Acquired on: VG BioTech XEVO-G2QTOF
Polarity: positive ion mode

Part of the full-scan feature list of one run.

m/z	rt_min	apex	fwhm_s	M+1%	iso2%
221.972	9.76	1.7e2	3	-	-
91.506	9.77	2.1e2	2	-	-
160.983	9.77	1.7e2	3	-	-
148.060	9.78	1.3e2	2	-	-
354.400	9.78	1.3e2	1	-	-
284.920	9.78	1.5e2	2	-	-
106.089	9.78	1.5e2	2	-	-
178.993	9.78	1.3e2	2	-	-
182.963	9.79	2.0e2	3	-	-
141.001	9.79	1.4e2	1	-	-
156.991	9.80	2.8e2	2	-	-
101.071	9.80	1.6e2	4	-	-
256.913	9.80	1.2e2	5	-	-
110.019	9.81	2.0e2	4	-	-
85.076	9.81	1.5e2	2	-	-
188.958	9.81	2.1e2	3	-	-
277.179	9.81	1.3e2	4	-	-
140.998	9.81	2.4e2	5	-	-
449.102	9.82	1.4e2	2	-	-
223.991	9.82	3.1e2	2	-	-
277.184	9.83	2.0e2	1	-	-
147.930	9.83	2.0e2	2	-	-
148.057	9.83	1.4e2	1	-	-
106.084	9.83	1.4e2	4	-	-
281.254	9.83	1.9e2	3	-	-
297.239	9.83	1.7e2	4	-	-
163.035	9.83	1.6e2	3	-	-
163.039	9.83	3.8e2	3	-	-
281.248	9.83	1.9e2	4	-	-
129.514	9.84	1.3e2	4	-	-
188.955	9.86	3.3e2	4	-	-
149.930	9.87	2.4e2	9	-	-
147.932	9.87	1.7e2	3	-	-
221.974	9.88	1.8e2	2	-	-
195.993	9.88	1.7e2	4	-	-
142.987	9.88	1.3e2	5	-	-
283.272	9.88	1.3e2	2	-	-
353.085	9.88	1.2e2	3	-	-
163.039	9.88	3.2e2	2	-	-
131.531	9.88	2.6e2	4	-	-
284.913	9.88	2.1e2	5	-	-
283.257	9.88	1.8e2	1	-	-
110.022	9.88	1.4e2	4	-	-
496.333	9.88	1.3e2	1	-	-
101.071	9.88	1.7e2	1	-	-
91.505	9.89	4.5e2	2	-	-
147.928	9.90	1.4e2	3	-	-
188.962	9.90	1.3e2	2	-	-
295.224	9.90	1.2e2	1	-	-
143.981	9.90	1.2e2	3	-	-
140.997	9.91	2.5e2	2	-	-
283.261	9.91	1.4e2	2	-	-
158.965	9.92	1.6e2	1	-	-
284.914	9.92	1.5e2	2	-	-
147.933	9.92	2.3e2	2	-	-
171.150	9.92	1.4e2	3	-	-
114.014	9.92	1.2e2	5	-	-
279.232	9.92	2.4e2	3	-	-
106.087	9.92	1.3e2	1	-	-
112.515	9.93	1.5e2	2	-	-
178.990	9.93	1.4e2	3	-	-
354.403	9.93	2.2e2	1	-	-
132.531	9.93	1.4e2	3	-	-
283.268	9.94	3.1e2	4	-	-
182.962	9.94	1.9e2	5	-	-
182.958	9.94	1.8e2	6	-	-
130.049	9.95	1.5e2	4	-	-
85.076	9.95	1.7e2	9	-	-
165.981	9.95	1.4e2	2	-	-
223.986	9.96	4.0e2	3	17	-
148.061	9.96	2.0e2	2	-	-
110.021	9.96	2.1e2	2	-	-
149.926	9.96	1.4e2	5	-	-
221.972	9.97	2.4e2	1	-	-
131.532	9.97	2.4e2	3	-	-
153.131	9.97	1.8e2	2	-	-
239.234	9.97	1.7e2	2	-	-
190.956	9.97	2.6e2	4	-	-
163.035	9.97	2.1e2	2	-	-
279.093	9.97	1.5e2	5	-	-
354.403	9.98	1.7e2	2	-	-
213.182	9.98	1.3e2	1	-	-
281.245	9.99	2.1e2	2	-	-
449.106	9.99	1.8e2	4	-	-
114.016	9.99	1.5e2	2	-	-
143.960	9.99	1.4e2	2	-	-
284.912	10.00	3.5e2	8	-	-
253.214	10.00	1.2e2	1	-	-
188.961	10.01	2.1e2	4	-	-
110.018	10.01	1.5e2	4	-	-
255.232	10.04	2.7e2	4	-	-
156.992	10.04	2.2e2	5	-	-
109.520	10.04	1.4e2	2	-	-
221.969	10.04	2.6e2	3	-	-
131.533	10.04	2.5e2	5	-	-
182.965	10.04	1.5e2	3	-	-
140.995	10.04	3.5e2	8	-	-
156.988	10.05	2.5e2	4	-	-
142.990	10.05	1.7e2	4	-	-
149.931	10.05	2.2e2	3	-	-
